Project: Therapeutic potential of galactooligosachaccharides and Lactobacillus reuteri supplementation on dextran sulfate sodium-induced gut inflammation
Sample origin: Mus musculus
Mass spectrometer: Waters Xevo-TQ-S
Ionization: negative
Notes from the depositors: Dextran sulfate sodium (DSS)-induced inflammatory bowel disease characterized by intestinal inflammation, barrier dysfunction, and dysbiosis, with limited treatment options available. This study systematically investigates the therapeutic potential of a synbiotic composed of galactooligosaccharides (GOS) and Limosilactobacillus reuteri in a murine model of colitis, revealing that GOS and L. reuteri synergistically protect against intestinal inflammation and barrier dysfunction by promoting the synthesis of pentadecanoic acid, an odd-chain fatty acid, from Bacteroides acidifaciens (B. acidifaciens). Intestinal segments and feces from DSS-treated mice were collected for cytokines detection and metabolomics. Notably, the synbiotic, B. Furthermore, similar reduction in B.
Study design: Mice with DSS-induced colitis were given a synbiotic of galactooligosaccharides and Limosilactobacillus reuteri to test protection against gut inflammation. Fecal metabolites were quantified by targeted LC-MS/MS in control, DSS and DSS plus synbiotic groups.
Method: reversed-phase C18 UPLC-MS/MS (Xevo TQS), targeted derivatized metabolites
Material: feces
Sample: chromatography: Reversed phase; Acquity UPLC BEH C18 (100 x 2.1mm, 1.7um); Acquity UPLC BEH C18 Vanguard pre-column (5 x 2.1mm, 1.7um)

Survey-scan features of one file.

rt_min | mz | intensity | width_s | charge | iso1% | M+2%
11.09 | 434.200 | 1.2e4 | 3 | - | - | -
11.11 | 337.200 | 4.1e4 | 2 | - | - | -
11.17 | 334.200 | 5.0e3 | 2 | - | - | -
11.19 | 337.200 | 4.2e3 | 1 | - | - | -
11.30 | 346.200 | 5.9e3 | 3 | - | - | -
11.31 | 434.200 | 3.0e4 | 1 | - | - | -
11.33 | 337.200 | 3.3e3 | 1 | - | - | -
11.34 | 334.200 | 2.1e4 | 2 | - | - | -
11.34 | 567.000 | 9.6e3 | 2 | - | - | -
11.38 | 434.200 | 1.1e5 | 5 | - | - | -
11.38 | 454.300 | 1.0e4 | 2 | - | - | -
11.38 | 346.200 | 4.9e3 | 2 | - | - | -
11.45 | 352.200 | 1.7e3 | 1 | - | - | -
11.48 | 434.200 | 4.7e4 | 2 | - | - | -
11.48 | 334.200 | 1.5e4 | 3 | - | - | -
11.48 | 346.200 | 6.3e3 | 1 | - | - | -
11.52 | 454.300 | 4.7e3 | 1 | - | - | -
11.53 | 434.200 | 1.6e5 | 2 | - | - | -
11.59 | 346.200 | 2.7e4 | 1 | - | - | -
11.63 | 567.000 | 5.0e3 | 3 | - | - | -
11.63 | 334.200 | 1.2e5 | 2 | - | - | -
11.65 | 346.200 | 3.3e4 | 3 | - | - | -
11.70 | 337.200 | 2.1e6 | 2 | - | - | -
11.71 | 334.200 | 4.5e6 | 2 | - | - | -
11.74 | 434.200 | 1.3e5 | 2 | - | - | -
11.77 | 567.000 | 4.5e3 | 1 | - | - | -
11.80 | 434.200 | 1.1e5 | 1 | - | - | -
11.82 | 334.200 | 3.0e4 | 1 | - | - | -
11.82 | 346.200 | 1.6e4 | 1 | - | - | -
11.85 | 454.300 | 1.2e3 | 2 | - | - | -
11.86 | 337.200 | 9.6e3 | 1 | - | - | -
11.88 | 434.200 | 3.7e7 | 2 | - | - | -
11.88 | 346.200 | 1.7e4 | 1 | - | - | -
11.89 | 567.000 | 4.5e3 | 1 | - | - | -
11.91 | 334.200 | 9.7e3 | 3 | - | - | -
11.92 | 346.200 | 5.8e3 | 1 | - | - | -
11.95 | 567.000 | 1.2e4 | 3 | - | - | -
11.96 | 337.200 | 5.5e3 | 2 | - | - | -
